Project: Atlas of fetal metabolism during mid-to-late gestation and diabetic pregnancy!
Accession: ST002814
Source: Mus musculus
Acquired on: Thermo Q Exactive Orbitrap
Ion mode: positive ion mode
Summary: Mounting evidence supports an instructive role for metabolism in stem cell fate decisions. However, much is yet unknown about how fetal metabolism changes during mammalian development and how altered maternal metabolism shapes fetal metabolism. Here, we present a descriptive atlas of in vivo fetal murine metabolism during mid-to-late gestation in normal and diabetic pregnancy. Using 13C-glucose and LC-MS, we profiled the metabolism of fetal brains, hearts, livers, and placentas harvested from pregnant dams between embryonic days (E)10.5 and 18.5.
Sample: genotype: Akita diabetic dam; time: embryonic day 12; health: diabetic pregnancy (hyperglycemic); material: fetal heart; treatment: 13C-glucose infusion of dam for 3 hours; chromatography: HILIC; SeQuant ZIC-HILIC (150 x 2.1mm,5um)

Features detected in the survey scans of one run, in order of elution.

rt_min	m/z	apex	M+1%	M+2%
7.46	294.1478	1.5e5	-	-
7.46	129.0656	1.5e5	-	-
7.46	295.1512	9.5e4	-	-
7.46	92.0167	9.4e4	-	-
7.46	73.7900	9.1e4	-	-
7.46	914.1409	7.8e4	-	-
7.46	150.0797	7.7e4	-	-
7.46	522.1186	7.6e4	-	-
7.46	296.1545	7.2e4	-	-
7.46	189.1226	6.6e4	-	-
7.46	669.1305	6.3e4	-	-
7.46	217.1287	5.3e4	-	-
7.46	85.0480	4.3e4	-	-
7.46	542.0666	3.8e4	-	-
7.46	102.1278	3.7e4	-	-
7.51	147.0998	1.6e5	-	-
7.51	147.0840	1.5e5	-	-
7.51	123.0552	1.4e5	-	-
7.51	147.0643	1.3e5	-	-
7.51	152.0927	1.2e5	-	-
7.51	147.0532	1.1e5	-	-
7.51	367.1488	7.1e4	-	-
7.51	147.2179	6.4e4	-	-
7.51	146.9341	6.2e4	-	-
7.51	762.2434	3.3e4	-	-
7.56	171.0759	1.2e5	-	-
7.56	321.1138	1.2e5	-	-
7.56	559.1560	7.0e4	-	-
7.56	245.1123	6.3e4	-	-
7.56	360.1693	6.0e4	-	-
7.56	268.1016	5.7e4	-	-
7.56	344.1472	4.2e4	-	-
7.62	155.0421	1.3e5	-	-
7.62	147.1250	1.2e5	-	-
7.62	397.0930	9.7e4	-	-
7.62	323.1438	6.2e4	-	-
7.62	434.1424	5.9e4	-	-
7.62	725.1939	5.7e4	-	-
7.62	433.1041	5.1e4	-	-
7.62	272.1705	4.8e4	-	-
7.62	146.9800	4.6e4	-	-
7.62	383.2162	4.2e4	-	-
7.62	403.1130	3.6e4	-	-
7.62	173.0914	3.2e4	-	-
7.62	224.1848	2.6e4	-	-
7.67	146.1649	1.2e5	-	-
7.67	270.0632	1.0e5	-	-
7.67	266.1224	7.7e4	-	-
7.67	220.0807	6.1e4	-	-
7.67	295.1126	5.2e4	-	-
7.67	219.0968	5.1e4	-	-
7.67	250.0501	3.9e4	-	-
7.67	257.1487	3.6e4	-	-
7.72	519.1772	1.2e5	-	-
7.72	144.9818	9.6e4	-	-
7.72	310.0553	8.2e4	-	-
7.72	273.0741	8.2e4	-	-
7.72	595.1566	6.6e4	-	-
7.72	531.1346	5.7e4	-	-
7.72	161.1277	5.4e4	-	-
7.72	276.0834	5.1e4	-	-
7.72	168.0318	4.7e4	-	-
7.72	265.0228	4.4e4	-	-
7.72	296.0895	4.4e4	-	-
7.72	615.1731	3.6e4	-	-
7.72	330.1399	3.4e4	-	-
7.72	311.1206	3.3e4	-	-
7.77	148.0117	1.0e5	-	-
7.77	361.1536	8.6e4	-	-
7.77	361.1815	8.4e4	-	-
7.77	438.1363	7.3e4	-	-
7.77	305.1003	5.8e4	-	-
7.77	125.0708	5.5e4	-	-
7.77	315.1418	5.5e4	-	-
7.77	146.1171	4.8e4	-	-
7.77	601.1762	3.9e4	-	-
7.77	97.9915	2.8e4	-	-
7.82	493.1210	1.4e5	42	27
7.82	360.1491	1.4e5	-	-
7.82	436.1299	1.4e5	-	-
7.82	437.1333	1.0e5	-	-
7.82	321.2201	7.3e4	-	-
7.82	326.2369	7.0e4	-	-
7.82	301.1417	6.6e4	-	-
7.82	657.2718	6.6e4	-	-
7.82	149.0432	5.3e4	-	-
7.82	238.0443	5.0e4	-	-
7.82	109.0600	4.9e4	-	-
7.82	503.1291	3.5e4	-	-
7.82	149.0148	3.4e4	-	-
7.82	71.0720	2.3e4	-	-
7.87	148.0535	1.6e5	-	-
7.87	629.2502	1.5e5	-	-
7.87	320.2170	1.5e5	-	-
7.87	441.1469	9.9e4	48	-
7.87	148.0649	8.8e4	-	-
7.87	183.8757	8.4e4	-	-
7.87	499.1413	7.8e4	-	-
7.87	148.0679	6.1e4	-	-
7.87	150.0465	4.7e4	-	-
